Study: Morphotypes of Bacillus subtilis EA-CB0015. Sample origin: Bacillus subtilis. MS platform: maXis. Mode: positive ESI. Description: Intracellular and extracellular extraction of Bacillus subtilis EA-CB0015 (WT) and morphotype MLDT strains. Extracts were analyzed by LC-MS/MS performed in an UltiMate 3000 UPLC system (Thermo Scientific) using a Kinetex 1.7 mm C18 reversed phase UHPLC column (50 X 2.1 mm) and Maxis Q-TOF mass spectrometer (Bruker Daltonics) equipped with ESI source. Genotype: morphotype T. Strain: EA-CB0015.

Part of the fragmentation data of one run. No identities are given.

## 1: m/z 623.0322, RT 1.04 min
> 540.0070 100
> 623.0319 82
> 477.9882 46
> 558.0167 37
> 393.9688 33
> 475.9937 30
> 455.9859 23
> 413.9771 17
> 331.9524 16
> 415.9735 15
> 541.0090 12
> 351.9590 10
> 289.9428 9
> 457.9844 7

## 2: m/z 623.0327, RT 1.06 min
> 540.0057 100
> 623.0320 85
> 477.9883 39
> 558.0181 30
> 393.9699 23
> 475.9916 22
> 455.9873 21
> 413.9756 17
> 415.9717 14
> 331.9524 12
> 541.0096 11
> 351.9599 9
> 289.9427 8
> 457.9829 6

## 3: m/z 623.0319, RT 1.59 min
> 540.0065 100
> 623.0325 96
> 477.9890 42
> 558.0163 30
> 475.9937 24
> 393.9702 23
> 455.9858 20
> 413.9758 16
> 415.9722 15
> 541.0085 13
> 331.9527 12
> 351.9581 8
> 289.9426 8
> 457.9825 6

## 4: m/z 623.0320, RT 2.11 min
> 540.0063 100
> 623.0334 82
> 477.9887 39
> 558.0172 35
> 475.9937 25
> 393.9704 24
> 455.9881 22
> 413.9761 16
> 415.9726 15
> 331.9513 12
> 541.0070 12
> 351.9604 10
> 289.9437 8
> 457.9846 7

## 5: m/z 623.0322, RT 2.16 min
> 540.0052 100
> 623.0308 91
> 477.9880 41
> 558.0156 36
> 393.9693 23
> 455.9877 22
> 475.9931 22
> 413.9766 15
> 415.9730 14
> 331.9532 14
> 541.0065 13
> 351.9604 9
> 289.9441 8
> 287.9462 7

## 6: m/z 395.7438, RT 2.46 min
> 244.1645 100
> 169.0965 53
> 337.1859 24
> 141.1054 23
> 129.1028 23
> 245.1653 20
> 226.1548 19
> 266.1431 12
> 147.1145 12
> 211.1446 12
> 197.0616 11
> 110.0739 11
> 159.0947 10
> 338.1923 10

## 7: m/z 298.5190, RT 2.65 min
> 244.1650 100
> 201.1221 76
> 169.1361 50
> 226.1577 39
> 156.1005 27
> 129.1034 24
> 283.1065 22
> 140.1063 16
> 245.1674 15
> 147.1111 11
> 197.1304 11
> 156.1382 11
> 110.0719 10
> 183.1144 10

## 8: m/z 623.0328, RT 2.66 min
> 540.0060 100
> 623.0327 87
> 477.9885 39
> 558.0162 37
> 475.9933 26
> 393.9702 24
> 455.9870 22
> 413.9763 17
> 415.9722 15
> 331.9532 14
> 541.0097 10
> 351.9578 9
> 289.9430 8
> 478.9878 6

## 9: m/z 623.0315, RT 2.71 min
> 540.0060 100
> 623.0322 88
> 477.9900 42
> 558.0168 38
> 475.9937 28
> 393.9701 25
> 455.9873 23
> 413.9782 17
> 415.9714 16
> 331.9531 13
> 541.0097 13
> 289.9444 8
> 351.9587 8
> 457.9809 7

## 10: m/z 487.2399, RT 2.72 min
> 245.1128 100
> 129.1046 19
> 329.1864 18
> 243.1321 16
> 376.1911 16
> 229.1513 15
> 211.1454 15
> 279.1289 13
> 201.1284 12
> 244.0919 12
> 183.1081 11
> 211.1017 11
> 357.1802 10
> 183.1487 10

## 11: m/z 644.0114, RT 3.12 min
> 215.1376 100
> 311.1705 44
> 171.1151 29
> 410.2355 26
> 143.1171 22
> 216.1432 17
> 329.1819 16
> 382.2431 16
> 297.1577 13
> 197.1657 13
> 315.1678 11
> 159.0739 10
> 240.1348 9
> 428.2540 9

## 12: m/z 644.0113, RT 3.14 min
> 215.1401 100
> 311.1695 50
> 171.1143 38
> 143.1198 28
> 203.0990 20
> 297.1533 18
> 382.2428 18
> 328.1844 17
> 329.1837 16
> 410.2422 14
> 240.1345 13
> 215.1081 12
> 400.2538 12
> 216.1393 12

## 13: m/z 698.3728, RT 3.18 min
> 229.1551 100
> 316.1894 51
> 213.0888 50
> 528.2698 46
> 300.1169 44
> 185.0925 24
> 282.1115 20
> 442.2243 19
> 301.1239 17
> 230.1579 14
> 470.2182 14
> 452.2000 12
> 510.2703 12
> 132.1017 12

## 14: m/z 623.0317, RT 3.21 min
> 540.0052 100
> 623.0323 81
> 477.9875 40
> 558.0156 31
> 393.9696 23
> 475.9920 20
> 455.9867 19
> 413.9748 16
> 331.9522 14
> 541.0071 13
> 415.9725 13
> 351.9598 9
> 457.9818 7
> 289.9417 7

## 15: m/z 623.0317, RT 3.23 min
> 540.0051 100
> 623.0316 90
> 477.9885 39
> 558.0162 34
> 393.9699 24
> 475.9916 23
> 455.9868 22
> 413.9766 16
> 415.9708 14
> 541.0101 12
> 331.9525 12
> 351.9587 9
> 457.9807 7
> 289.9437 6

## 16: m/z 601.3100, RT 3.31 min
> 235.1080 100
> 260.1981 30
> 456.3160 30
> 385.1301 27
> 484.2039 23
> 147.1140 16
> 485.2161 15
> 120.0831 15
> 197.1290 15
> 270.1060 15
> 169.1312 14
> 456.2050 14
> 155.0859 13
> 457.3148 12

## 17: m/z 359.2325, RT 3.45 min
> 359.2326 100
> 293.6863 15
> 350.2265 10
> 237.1435 5
> 294.1857 5
> 246.1461 4
> 96.0807 3
> 285.1812 3
> 341.2176 3
> 208.1797 2
> 350.7276 2
> 209.1626 2
> 321.2661 1
> 332.7182 1

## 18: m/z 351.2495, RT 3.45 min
> 114.0919 100
> 283.1393 33
> 209.1621 18
> 169.0983 17
> 141.1066 10
> 285.7021 9
> 146.0617 9
> 115.0968 8
> 226.1875 8
> 188.0682 8
> 227.1776 8
> 228.1600 7
> 130.0875 7
> 303.1471 7

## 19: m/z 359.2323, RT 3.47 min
> 359.2326 100
> 357.2126 13
> 237.1437 10
> 202.0680 9
> 130.0676 9
> 259.1430 9
> 350.2228 9
> 253.0828 8
> 283.1399 8
> 341.2431 7
> 120.0806 7
> 210.1983 7
> 294.1829 7
> 145.0832 6

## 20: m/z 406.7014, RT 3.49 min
> 188.0712 100
> 283.1404 44
> 398.1675 44
> 284.1243 43
> 213.0876 37
> 185.0910 36
> 205.0975 33
> 302.1479 33
> 186.0894 28
> 120.0633 23
> 266.1169 21
> 159.0946 20
> 353.1463 15
> 130.0641 15

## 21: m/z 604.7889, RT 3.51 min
> 302.1500 100
> 303.1527 16
> 205.0963 16
> 512.2061 13
> 188.0714 5
> 283.1359 5
> 513.2115 4
> 415.2401 4

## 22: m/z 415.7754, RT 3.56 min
> 415.7743 100
> 293.6871 10
> 406.7714 5
> 350.2271 4
> 294.1852 3
> 407.2695 3
> 378.2011 3
> 302.1512 2
> 237.1411 2
> 323.2446 2
> 322.2424 2
> 350.7263 1
> 114.0876 1
> 209.1673 1

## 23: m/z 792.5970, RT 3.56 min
> 792.5972 100
> 774.5863 29
> 322.2484 12
> 775.5919 11
> 435.3302 10
> 661.4977 8
> 209.1627 7
> 548.4174 5
> 341.2451 5
> 228.1594 4
> 339.2748 3
> 679.5116 3
> 452.3630 3
> 565.4474 3

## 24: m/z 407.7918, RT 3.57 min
> 114.0918 100
> 228.1585 11
> 115.0948 10
> 407.7968 10
> 399.2786 9
> 209.1639 9
> 226.1924 6
> 106.0522 6
> 227.1730 5
> 188.0702 4
> 406.2019 4
> 167.1272 4
> 249.1441 4

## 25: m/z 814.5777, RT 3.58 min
> 814.5781 100
> 793.5911 1

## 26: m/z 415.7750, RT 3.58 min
> 415.7750 100
> 293.6840 12
> 302.1490 11
> 414.2504 11
> 229.1527 7
> 294.1826 5
> 301.1394 5
> 414.2136 5
> 406.7688 5
> 114.0953 5
> 399.2840 5
> 280.2307 5
> 307.1238 5
> 256.1407 4

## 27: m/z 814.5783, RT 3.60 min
> 814.5794 100
> 430.6817 3
> 491.7540 3
> 277.1168 3
> 141.1061 3
> 400.1592 3
> 544.1843 3
> 428.2603 3
> 379.0830 2
> 622.0168 2
> 363.1522 2
> 411.9763 2
> 656.9456 2
> 658.1078 2

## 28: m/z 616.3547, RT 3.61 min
> 243.1328 100
> 215.1379 66
> 197.1297 20
> 216.1442 16
> 356.2201 14
> 338.2133 10
> 225.1269 10
> 102.0562 8
> 374.2297 7
> 261.1380 7
> 158.0884 7
> 242.8676 7
> 244.1549 7
> 132.0994 6

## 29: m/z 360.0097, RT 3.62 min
> 195.0933 100
> 120.0638 37
> 106.0538 24
> 147.1164 24
> 213.1391 23
> 105.0679 23
> 209.0728 22
> 147.0878 22
> 149.1037 21
> 343.1308 20
> 193.0957 17
> 225.1450 17
> 122.0988 16
> 203.1609 16

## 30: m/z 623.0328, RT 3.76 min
> 540.0060 100
> 623.0322 89
> 477.9893 39
> 558.0168 33
> 475.9935 26
> 393.9696 23
> 455.9865 22
> 413.9769 17
> 415.9726 15
> 541.0086 13
> 331.9529 13
> 289.9418 9
> 351.9587 9
> 457.9821 6

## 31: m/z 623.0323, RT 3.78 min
> 540.0059 100
> 623.0330 78
> 477.9896 37
> 558.0164 31
> 475.9954 24
> 393.9705 23
> 455.9884 22
> 415.9723 15
> 413.9759 14
> 331.9531 14
> 541.0107 11
> 351.9593 9
> 289.9420 8
> 457.9816 6

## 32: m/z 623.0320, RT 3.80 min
> 540.0054 100
> 623.0325 86
> 477.9885 39
> 558.0176 33
> 475.9922 25
> 393.9707 23
> 455.9853 20
> 413.9753 16
> 415.9725 16
> 331.9533 16
> 541.0095 13
> 351.9597 11
> 289.9419 7
> 457.9850 6

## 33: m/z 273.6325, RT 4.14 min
> 192.0185 100
> 174.0091 69
> 210.0273 58
> 222.0304 30
> 204.0164 25
> 270.1366 16
> 270.0959 16
> 193.0220 15
> 135.0000 13
> 121.1017 13
> 226.0193 11
> 186.0280 10
> 240.0439 10
> 97.0287 10

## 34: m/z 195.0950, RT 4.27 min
> 147.0909 100
> 148.0971 21
> 107.0499 15
> 135.0453 11

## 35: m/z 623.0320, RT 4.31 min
> 540.0042 100
> 623.0316 82
> 477.9877 37
> 558.0145 30
> 393.9688 23
> 475.9912 23
> 455.9866 21
> 413.9742 15
> 415.9716 14
> 541.0097 14
> 331.9497 10
> 351.9590 9
> 289.9398 8
> 125.9915 5

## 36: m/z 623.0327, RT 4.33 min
> 540.0058 100
> 623.0307 93
> 558.0176 41
> 477.9895 39
> 393.9697 26
> 475.9944 23
> 455.9879 23
> 415.9727 16
> 413.9761 15
> 541.0075 13
> 331.9538 13
> 351.9619 10
> 457.9838 9
> 289.9433 8

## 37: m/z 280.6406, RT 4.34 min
> 192.0189 100
> 210.0309 51
> 174.0070 38
> 222.0289 32
> 204.0201 22
> 240.0407 21
> 168.0188 19
> 121.1046 9
> 266.1398 9
> 268.1588 7
> 177.0078 7
> 254.1463 7
> 193.0255 7
> 215.0351 7

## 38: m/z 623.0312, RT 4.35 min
> 540.0061 100
> 623.0334 96
> 477.9886 37
> 558.0179 34
> 393.9709 24
> 475.9926 23
> 455.9863 21
> 415.9723 18
> 413.9771 15
> 541.0087 15
> 331.9531 13
> 289.9433 10
> 351.9621 8
> 269.9371 7

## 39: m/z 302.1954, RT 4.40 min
> 169.1564 100
> 142.0518 13
> 170.1593 11
> 116.0052 10
> 158.9960 10
> 151.0414 9
> 237.0246 9
> 128.1193 9
> 194.9507 9
> 169.0878 8
> 105.0724 7
> 203.1057 7
> 182.1015 7
> 197.1568 7

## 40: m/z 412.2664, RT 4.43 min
> 412.2635 100
> 350.2639 51
> 142.0497 21
> 350.2219 13
> 352.2672 12
> 358.1889 12
> 283.1592 11
> 311.2163 11
> 394.2576 11
> 100.0244 10
> 293.2155 9
> 342.2021 9
> 312.1807 9
> 232.9076 8

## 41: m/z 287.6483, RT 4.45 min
> 192.0164 100
> 210.0292 56
> 174.0068 37
> 284.1133 24
> 280.1178 23
> 234.0323 22
> 270.0865 12
> 285.1196 12
> 270.1068 11
> 235.0286 9
> 271.1087 9
> 121.1033 9
> 204.0136 8
> 237.0326 8

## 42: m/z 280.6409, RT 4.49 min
> 192.0157 100
> 174.0067 30
> 210.0283 18
> 204.0174 11
> 191.9885 11
> 270.1370 11
> 258.1393 10
> 95.0739 10
> 252.1250 10
> 222.0326 10
> 168.0190 8
> 256.1212 7
> 240.0423 7
> 161.9829 7

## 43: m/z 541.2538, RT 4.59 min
> 541.2538 100
> 532.7435 21
> 532.2451 19
> 533.2446 15
> 358.2781 13
> 523.7415 12
> 120.0659 10
> 209.0892 10
> 364.2111 9
> 121.0686 8
> 435.2235 7
> 356.2880 7
> 253.2263 6
> 257.0673 6

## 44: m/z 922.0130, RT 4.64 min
> 922.0107 100
> 250.1768 4
> 789.9775 4
> 677.9845 4
> 572.3455 4
> 644.0226 3
> 393.1548 3
> 202.9109 3
> 329.0829 3
> 769.2426 3
> 302.0885 3
> 139.1248 3
> 390.2093 2
> 550.0588 2

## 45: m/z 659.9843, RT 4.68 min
> 658.3422 100
> 303.0751 17
> 658.2629 15
> 378.2681 13
> 554.3177 12
> 641.3326 12
> 640.3301 11
> 596.3535 10
> 602.0400 9
> 396.2784 9
> 553.2991 8
> 438.2728 8
> 558.3188 8
> 304.0680 7

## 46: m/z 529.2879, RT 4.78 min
> 136.0753 100
> 198.2212 93
> 212.1051 38
> 299.1378 30
> 278.1141 21
> 250.1160 20
> 327.2625 18
> 132.0797 18
> 261.0887 17
> 205.1924 16
> 423.2997 15
> 101.0763 14
> 223.2083 13
> 521.3198 13

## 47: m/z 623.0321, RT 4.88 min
> 540.0053 100
> 623.0322 95
> 477.9887 39
> 558.0165 35
> 393.9699 25
> 475.9929 24
> 455.9856 22
> 413.9782 15
> 415.9720 15
> 331.9529 11
> 541.0057 11
> 351.9603 9
> 289.9421 8
> 457.9835 7

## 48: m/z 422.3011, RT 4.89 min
> 303.2425 100
> 422.2978 22
> 304.2452 21
> 321.2510 18
> 360.2996 13
> 275.2434 7
> 120.0655 6

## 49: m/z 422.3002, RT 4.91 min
> 303.2425 100
> 304.2491 27
> 321.2502 20
> 422.3002 18
> 360.3026 11
> 404.2885 6
> 120.0665 5
> 149.1111 4
> 151.1199 4
> 322.2568 4

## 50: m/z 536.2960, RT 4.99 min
> 136.0753 100
> 212.2368 52
> 278.1141 30
> 212.1017 27
> 261.0862 22
> 299.1353 21
> 250.1191 21
> 233.0929 15
> 341.2761 14
> 101.0727 14
> 299.2700 13
> 392.1588 13
> 237.2207 13
> 209.0924 12

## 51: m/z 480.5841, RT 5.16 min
> 102.0568 100
> 115.0891 43
> 226.1211 29
> 226.2150 28
> 209.1879 26
> 181.0981 26
> 433.1792 23
> 464.2099 22
> 121.1015 21
> 463.7010 20
> 260.1402 20
> 393.1692 19
> 381.1543 18
> 472.2097 18

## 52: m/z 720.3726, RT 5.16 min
> 720.3731 100
> 226.1148 20
> 698.8536 17
> 520.7502 17
> 115.0892 16
> 698.3631 15
> 543.2545 12
> 699.3685 10
> 458.2631 10
> 542.7475 9
> 711.8630 8
> 521.2482 8
> 441.2509 8
> 607.3137 7

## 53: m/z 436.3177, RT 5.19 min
> 317.2566 100
> 318.2627 26
> 436.3118 17
> 374.3165 14
> 335.2707 11
> 120.0676 7

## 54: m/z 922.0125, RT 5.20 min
> 922.0154 100
> 622.0233 6
> 228.1869 5
> 550.6134 5
> 120.0808 4
> 789.9867 4
> 422.1628 4
> 237.1161 4
> 379.0349 4
> 423.0152 4
> 252.1277 4
> 220.1962 3
> 325.9178 3
> 566.7933 3

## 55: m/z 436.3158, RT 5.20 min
> 317.2563 100
> 318.2586 34
> 436.3160 22
> 374.3224 21
> 335.2648 19
> 289.2672 12
> 102.0553 7
> 392.2786 6
> 120.0672 5
> 419.3066 5
> 319.2640 5
> 165.0928 4
> 330.2872 4
> 368.2138 4

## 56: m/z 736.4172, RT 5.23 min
> 226.1185 100
> 185.1263 55
> 115.0865 28
> 198.1221 24
> 309.1535 17
> 186.1317 16
> 327.1704 16
> 199.1206 13
> 185.0788 12
> 736.4191 12
> 686.8853 11
> 328.1682 11
> 142.1270 10
> 296.1559 9

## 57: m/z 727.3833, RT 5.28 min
> 727.3828 100
> 458.2606 27
> 226.1187 22
> 705.3714 19
> 542.7514 16
> 520.7377 12
> 233.1500 10
> 718.8862 10
> 459.2591 8
> 521.2478 8
> 719.3701 8
> 327.1568 8
> 485.7129 7
> 254.2469 7

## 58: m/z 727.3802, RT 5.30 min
> 727.3809 100
> 458.2614 42
> 226.1176 21
> 607.3130 16
> 115.0878 14
> 459.2625 12
> 233.1503 11
> 384.2728 11
> 102.0532 11
> 542.7669 9
> 198.1216 7
> 705.3633 7
> 343.1943 7
> 187.1428 6

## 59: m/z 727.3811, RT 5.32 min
> 458.2600 100
> 226.1164 85
> 233.1484 69
> 727.3794 67
> 115.0873 64
> 607.3060 39
> 441.2320 38
> 459.2603 31
> 327.1663 29
> 132.1017 26
> 384.2761 23
> 608.3085 19
> 376.1541 16
> 198.1231 15

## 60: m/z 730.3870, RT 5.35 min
> 727.3815 100
> 727.8866 99
> 728.3829 65
> 115.0864 23
> 730.3832 22
> 226.1174 17
> 705.8728 17
> 520.7405 12
> 542.7449 10
> 718.3638 10
> 629.3860 10
> 455.1934 9
> 101.0736 9
> 370.2515 8
